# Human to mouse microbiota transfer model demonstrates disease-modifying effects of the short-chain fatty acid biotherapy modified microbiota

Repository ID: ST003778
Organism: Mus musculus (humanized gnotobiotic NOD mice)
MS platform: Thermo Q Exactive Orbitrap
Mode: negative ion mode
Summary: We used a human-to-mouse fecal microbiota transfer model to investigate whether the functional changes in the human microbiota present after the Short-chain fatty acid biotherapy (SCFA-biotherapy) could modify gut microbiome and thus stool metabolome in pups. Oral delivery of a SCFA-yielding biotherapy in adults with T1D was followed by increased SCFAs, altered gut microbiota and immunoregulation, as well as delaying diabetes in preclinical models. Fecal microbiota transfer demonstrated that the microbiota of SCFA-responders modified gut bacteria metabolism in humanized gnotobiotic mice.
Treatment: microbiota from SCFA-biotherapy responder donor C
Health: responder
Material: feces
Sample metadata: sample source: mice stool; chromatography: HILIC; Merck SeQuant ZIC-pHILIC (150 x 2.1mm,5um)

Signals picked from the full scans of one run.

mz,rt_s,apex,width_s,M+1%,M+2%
276.139,281,2.0e6,4,-,-
224.608,281,2.0e6,11,-,-
303.154,281,2.0e6,5,-,-
423.177,281,2.0e6,6,-,-
357.191,281,1.9e6,7,-,-
183.102,281,1.9e6,14,-,-
380.175,281,1.8e6,7,-,-
271.155,281,1.8e6,6,-,-
202.128,281,1.8e6,5,-,-
205.099,281,1.8e6,4,-,-
188.096,281,1.7e6,9,-,-
141.092,281,1.7e6,7,-,-
365.197,281,1.7e6,5,-,-
127.076,281,1.6e6,5,-,-
315.181,281,1.6e6,8,-,-
377.174,281,1.6e6,11,-,-
303.216,281,1.5e6,7,-,-
163.105,281,1.5e6,5,-,-
267.160,281,1.4e6,9,-,-
510.251,281,1.4e6,15,-,-
295.130,281,1.3e6,7,-,-
95.952,281,9.8e5,16,-,-
225.113,282,2.5e6,5,-,-
403.232,282,2.4e6,4,-,-
471.241,282,2.4e6,5,-,-
235.152,282,2.1e6,5,-,-
271.131,282,2.0e6,13,-,-
349.202,282,1.8e6,10,-,-
209.118,282,1.5e6,5,-,-
207.086,282,1.3e6,6,-,-
193.070,282,1.2e6,7,-,-
202.075,282,1.1e6,9,-,-
315.128,283,1.7e6,10,-,-
310.283,285,6.1e5,5,-,-
225.160,286,1.8e6,17,-,-
450.223,286,1.6e6,13,-,-
449.326,287,1.7e6,13,-,-
584.356,287,1.7e6,11,-,-
476.277,287,9.4e5,10,-,-
395.164,287,9.3e5,10,-,-
123.902,287,8.3e5,13,-,-
582.340,287,7.9e5,4,-,-
480.308,288,1.2e6,11,-,-
371.219,288,7.1e5,10,-,-
364.182,288,5.6e5,5,-,-
355.285,288,1.1e6,13,-,-
281.216,288,1.0e6,6,-,-
447.347,288,8.5e5,8,-,-
166.054,288,7.6e5,11,-,-
267.134,288,7.3e5,5,-,-
281.045,288,7.1e5,10,-,-
445.199,288,7.0e5,10,-,-
305.176,288,6.5e5,6,-,-
238.072,288,4.8e5,6,-,-
100.985,289,1.2e6,14,-,-
481.299,289,1.1e6,11,-,-
471.314,289,5.8e5,5,-,-
473.330,289,5.7e5,7,-,-
580.325,290,9.6e5,12,-,-
277.072,290,8.3e5,11,-,-
475.371,290,8.0e5,11,-,-
114.936,290,6.3e5,10,-,-
359.280,291,5.6e5,5,-,-
257.165,292,1.4e6,7,-,-
472.351,292,1.0e6,13,-,-
279.087,292,8.5e5,32,-,-
582.339,293,1.0e6,8,-,-
517.353,293,9.8e5,22,-,-
144.975,293,6.8e5,5,-,-
315.127,293,6.2e5,7,-,-
450.296,294,9.6e5,9,-,-
366.235,294,6.8e5,8,-,-
536.263,294,6.2e5,5,-,-
213.132,294,4.4e5,6,-,-
283.085,295,1.3e6,10,-,-
463.304,295,9.3e5,11,-,-
565.323,295,8.7e5,12,-,-
487.307,295,8.6e5,13,-,-
520.832,295,8.5e5,7,-,-
209.118,295,8.1e5,15,-,-
235.619,296,1.8e6,7,-,-
519.327,296,1.7e6,19,-,-
563.319,296,1.2e6,6,-,-
314.209,296,1.0e6,10,-,-
292.147,296,8.4e5,4,-,-
248.092,297,2.5e6,17,-,-
491.286,297,1.5e6,9,-,-
471.243,297,1.4e6,5,-,-
619.298,297,1.4e6,14,-,-
202.128,297,1.3e6,7,-,-
458.276,297,1.3e6,7,-,-
204.593,297,1.0e6,12,-,-
323.161,297,9.9e5,17,-,-
267.135,297,7.8e5,13,-,-
239.113,297,7.5e5,12,-,-
363.155,297,7.4e5,10,-,-
325.141,297,2.5e6,8,-,-
425.290,297,1.9e6,10,-,-
403.233,297,1.7e6,5,-,-
237.113,297,1.7e6,9,-,-
381.191,297,1.6e6,11,-,-
293.133,297,1.6e6,5,-,-
485.221,297,1.6e6,8,-,-
317.150,297,1.3e6,5,-,-
815.565,297,1.2e6,5,-,-
339.179,297,1.1e6,8,-,-
365.196,297,1.1e6,15,-,-
219.602,297,1.0e6,8,-,-
489.270,297,9.8e5,5,-,-
178.092,297,9.5e5,9,-,-
412.237,297,9.2e5,4,-,-
245.139,297,9.2e5,33,-,-
338.171,297,8.9e5,8,-,-
303.218,297,8.0e5,5,-,-
207.086,297,6.9e5,11,-,-
357.191,298,2.6e6,8,33,30
425.219,298,2.5e6,8,30,-
547.277,298,2.4e6,5,-,-
281.139,298,2.2e6,8,-,-
229.156,298,2.2e6,11,-,-
275.132,298,2.0e6,6,-,-
211.097,298,1.7e6,6,-,-
389.253,298,1.6e6,5,-,-
157.087,298,1.6e6,8,-,-
405.223,298,1.5e6,9,-,-
255.160,298,1.4e6,5,-,-
129.092,298,1.4e6,10,-,-
278.103,298,1.4e6,25,-,-
275.186,298,1.3e6,6,-,-
504.235,298,1.3e6,7,-,-
306.124,298,1.3e6,9,-,-
417.248,298,1.2e6,6,-,-
235.152,298,1.2e6,10,-,-
391.209,298,1.2e6,10,-,-
224.093,298,1.2e6,44,-,-
127.076,298,1.1e6,5,-,-
429.247,298,1.1e6,6,-,-
193.070,298,1.1e6,5,-,-
200.093,298,1.1e6,16,-,-
246.112,298,1.1e6,5,-,-
332.115,298,1.1e6,6,-,-
299.186,298,1.1e6,6,-,-
327.181,298,1.0e6,9,-,-
244.606,298,1.0e6,5,-,-
214.108,298,1.0e6,22,-,-
287.056,298,9.4e5,25,-,-
277.122,298,9.0e5,10,-,-
399.202,298,8.8e5,7,-,-
241.144,298,8.2e5,8,-,-
341.175,298,7.7e5,5,-,-
234.077,298,7.5e5,28,-,-
271.191,298,7.0e5,9,-,-
210.115,298,6.2e5,15,-,-
295.130,299,2.5e6,14,-,-
271.155,299,2.4e6,11,-,-
401.217,299,2.2e6,9,-,-
269.127,299,2.2e6,8,56,-
315.181,299,2.2e6,6,-,-
407.176,299,2.0e6,8,-,-
318.151,299,2.0e6,5,-,-
272.136,299,1.9e6,7,-,-
300.193,299,1.8e6,9,-,-
330.203,299,1.8e6,8,-,-
393.264,299,1.7e6,8,-,-
317.114,299,1.6e6,6,-,-
319.212,299,1.5e6,6,-,-
201.113,299,1.5e6,14,-,-
202.076,299,1.4e6,5,-,-
315.157,299,1.4e6,10,-,-
269.115,299,1.4e6,18,-,-
266.127,299,1.4e6,6,-,-
355.176,299,1.4e6,6,-,-
301.165,299,1.4e6,10,-,-
379.212,299,1.4e6,15,-,-
387.149,299,1.4e6,6,-,-
289.165,299,1.3e6,6,-,-
329.196,299,1.3e6,8,-,-
261.171,299,1.3e6,6,-,-
251.613,299,1.3e6,5,-,-
174.097,299,1.2e6,10,-,-
265.145,299,1.2e6,16,-,-
442.196,299,1.2e6,9,-,-
369.191,299,1.1e6,6,-,-
465.235,299,1.1e6,10,-,-
237.077,299,1.1e6,6,-,-
211.081,299,1.1e6,15,-,-
449.191,299,1.1e6,5,-,-
267.160,299,1.0e6,10,-,-
269.139,299,9.4e5,18,-,-
421.160,299,9.3e5,20,-,-
219.588,299,9.0e5,7,-,-
179.100,299,8.9e5,13,-,-
539.252,299,8.8e5,5,-,-
213.113,299,8.6e5,6,-,-
240.088,299,8.2e5,36,-,-
173.118,299,7.9e5,8,-,-
313.165,299,7.7e5,9,-,-
356.182,299,7.3e5,15,-,-
364.187,299,6.3e5,10,-,-
115.076,300,2.3e6,25,-,-
353.172,300,2.1e6,18,-,-
232.114,300,1.4e6,5,-,-
405.159,300,1.3e6,5,-,-
272.093,300,1.2e6,25,-,-
309.146,300,1.2e6,7,-,-
370.198,300,1.1e6,6,-,-
357.213,300,1.1e6,8,-,-
263.129,300,9.0e5,5,-,-
489.237,300,7.9e5,13,-,-
227.104,300,7.0e5,12,-,-
373.186,300,6.3e5,11,-,-
371.219,301,2.5e6,9,27,-
393.167,301,1.9e6,14,-,-
185.106,301,1.7e6,10,-,-
253.145,301,1.3e6,9,-,-
443.228,301,1.2e6,7,-,-
304.615,301,9.9e5,12,-,-
316.187,301,9.8e5,10,-,-
281.067,301,8.0e5,38,-,-
319.132,301,7.7e5,18,-,-
493.230,301,6.8e5,5,-,-
244.117,302,1.9e6,19,-,-
237.124,302,1.4e6,27,-,-
319.074,302,9.2e5,18,-,-
377.087,302,8.2e5,25,-,-
158.095,302,7.4e5,15,-,-
809.394,302,5.8e5,4,-,-
291.087,302,5.5e5,6,-,-
263.140,302,5.0e5,5,-,-
331.175,302,4.6e5,9,-,-
259.118,302,4.5e5,14,-,-
488.240,303,1.7e6,24,-,-
387.177,303,6.4e5,18,-,-
268.119,303,5.9e5,19,-,-
345.168,303,5.7e5,16,-,-
349.201,304,1.6e6,15,-,-
381.228,304,1.4e6,25,-,-
284.114,304,9.7e5,12,-,-
321.146,304,9.3e5,19,-,-
467.166,304,6.8e5,8,-,-
285.135,304,6.5e5,29,-,-
276.088,304,6.2e5,14,-,-
426.160,304,5.7e5,14,-,-
351.156,304,5.4e5,14,-,-
336.147,304,5.3e5,15,-,-
322.130,304,4.7e5,25,-,-
374.125,304,4.6e5,7,-,-
393.286,304,4.3e5,12,-,-
180.108,305,8.7e5,8,-,-
308.114,305,8.2e5,27,-,-
335.125,305,6.7e5,21,-,-
269.624,305,6.7e5,6,-,-
199.170,305,5.7e5,19,-,-
359.124,305,5.4e5,11,-,-
222.077,305,5.3e5,41,-,-
352.104,305,4.9e5,7,-,-
154.062,305,3.6e5,8,-,-
596.240,306,1.2e6,16,43,-
212.093,306,6.8e5,24,-,-
295.228,306,6.3e5,21,-,-
639.156,306,5.4e5,28,-,-
353.087,306,3.8e5,17,-,-
250.072,307,9.0e5,83,-,-
227.092,307,8.1e5,31,-,-
324.108,307,7.6e5,30,-,-
186.114,307,3.6e5,5,-,-
241.108,307,5.3e5,29,-,-
239.103,307,4.8e5,23,-,-
266.103,307,4.5e5,25,-,-
254.102,308,1.5e6,32,-,-
304.082,308,6.1e5,25,-,-
304.236,308,4.8e5,15,-,-
184.098,308,4.6e5,30,-,-
376.103,308,4.5e5,45,-,-
232.063,308,4.0e5,8,-,-
365.135,309,1.1e6,24,-,-
257.139,309,8.5e5,19,-,-
363.180,309,6.8e5,15,-,-
320.114,309,6.1e5,23,-,-
336.109,309,5.6e5,24,-,-
229.119,309,4.5e5,29,-,-
464.313,309,4.3e5,27,-,-
306.252,309,4.2e5,9,-,-
313.238,309,3.9e5,15,-,-
433.332,309,3.5e5,4,-,-
347.136,310,1.2e6,22,-,-
329.067,310,5.3e5,33,-,-
321.098,310,4.8e5,64,-,-
281.115,310,4.6e5,22,-,-
263.129,310,4.3e5,26,-,-
362.124,310,4.2e5,27,-,-
201.077,310,3.8e5,27,-,-
346.094,310,3.4e5,7,-,-
325.093,311,8.3e5,21,-,-
619.421,311,7.7e5,35,-,-
291.087,311,5.6e5,17,-,-
263.058,311,5.0e5,23,-,-
355.102,311,4.3e5,27,-,-
605.404,311,4.2e5,34,-,-
279.265,311,4.0e5,14,-,-
354.174,311,3.9e5,11,-,-
333.147,312,5.2e5,16,-,-
265.072,312,5.1e5,29,-,-
472.351,312,5.0e5,53,-,-
224.056,312,3.8e5,43,-,-
422.266,312,3.3e5,32,-,-
290.117,312,3.3e5,16,-,-
457.342,312,3.0e5,10,-,-
299.149,313,1.3e6,28,-,-
436.282,313,7.9e5,36,-,-
584.355,313,6.7e5,34,-,-
364.104,313,5.1e5,32,-,-
326.124,313,4.1e5,8,-,-
230.139,313,3.6e5,11,-,-
486.330,313,3.4e5,11,-,-
238.072,314,1.3e6,74,-,-
287.151,314,1.1e6,35,-,-
311.077,314,7.5e5,28,-,-
478.293,314,6.1e5,21,-,-
565.283,314,5.6e5,10,-,-
283.082,314,5.6e5,30,-,-
363.146,314,4.3e5,13,-,-
557.327,314,4.1e5,14,-,-
499.305,314,3.9e5,23,-,-
90.971,314,3.7e5,20,-,-
243.051,314,3.6e5,5,-,-
447.347,314,3.5e5,16,-,-
315.052,314,3.3e5,25,-,-
320.078,315,5.4e5,10,-,-
240.060,315,4.5e5,8,-,-
197.118,315,4.1e5,28,-,-
169.087,315,4.0e5,26,-,-
287.093,315,3.6e5,61,-,-
581.278,315,3.4e5,8,-,-
114.068,316,1.1e6,19,-,-
291.053,316,5.9e5,26,-,-
312.108,316,4.4e5,36,-,-
273.098,316,4.2e5,19,-,-
242.067,316,3.7e5,12,-,-
237.060,316,3.5e5,25,-,-
272.161,316,3.5e5,5,-,-
476.277,316,3.4e5,14,-,-
406.199,316,2.9e5,5,-,-
202.108,316,2.8e5,10,-,-
375.178,317,2.6e6,32,-,-
285.112,317,5.1e5,20,-,-
261.077,317,3.8e5,10,-,-
373.162,317,3.7e5,10,-,-
249.041,317,3.4e5,5,-,-
285.146,317,3.2e5,14,-,-
163.040,317,2.4e5,5,-,-
252.060,317,6.7e5,30,-,-
351.108,317,3.5e5,9,-,-
377.136,317,3.4e5,8,-,-
244.082,318,1.0e6,48,-,-
269.103,318,8.9e5,24,-,-
225.088,318,7.1e5,26,-,-
378.119,318,6.4e5,27,-,-
367.102,318,6.3e5,26,-,-
286.093,318,5.3e5,23,-,-
480.308,318,5.1e5,31,-,-
302.172,318,4.9e5,15,-,-
235.062,318,4.8e5,76,-,-
405.160,318,4.1e5,12,-,-
215.057,318,3.7e5,10,-,-
305.067,318,3.6e5,5,-,-
301.073,318,2.9e5,17,-,-
256.118,319,1.4e6,88,-,-
228.132,319,1.1e6,54,-,-
297.041,319,1.0e6,52,-,-
256.065,319,9.0e5,46,-,-
252.087,319,6.8e5,85,-,-
255.051,319,6.5e5,26,-,-
180.067,319,5.8e5,39,-,-
199.108,319,5.0e5,23,-,-
274.129,319,4.5e5,24,-,-
263.070,319,3.5e5,15,-,-
284.077,319,3.5e5,21,-,-
127.076,319,3.4e5,50,-,-
569.308,319,2.7e5,18,-,-
293.067,320,1.7e6,33,-,-
377.218,320,8.2e5,25,-,-
210.077,320,8.1e5,27,-,-
256.082,320,7.4e5,76,-,-
243.088,320,5.9e5,30,-,-
309.098,320,5.6e5,23,-,-
339.072,320,5.0e5,21,-,-
283.097,320,4.8e5,21,-,-
285.098,320,4.1e5,17,-,-
230.103,320,3.9e5,57,-,-
239.093,320,3.7e5,36,-,-
259.119,320,3.6e5,14,-,-
380.099,320,3.4e5,43,-,-
272.114,320,3.2e5,17,-,-
247.082,320,3.1e5,71,-,-
276.054,320,2.4e5,6,-,-
288.190,321,2.3e6,38,-,-
395.098,321,6.0e5,47,-,-
186.113,321,3.0e5,14,-,-
278.067,321,2.9e5,11,-,-
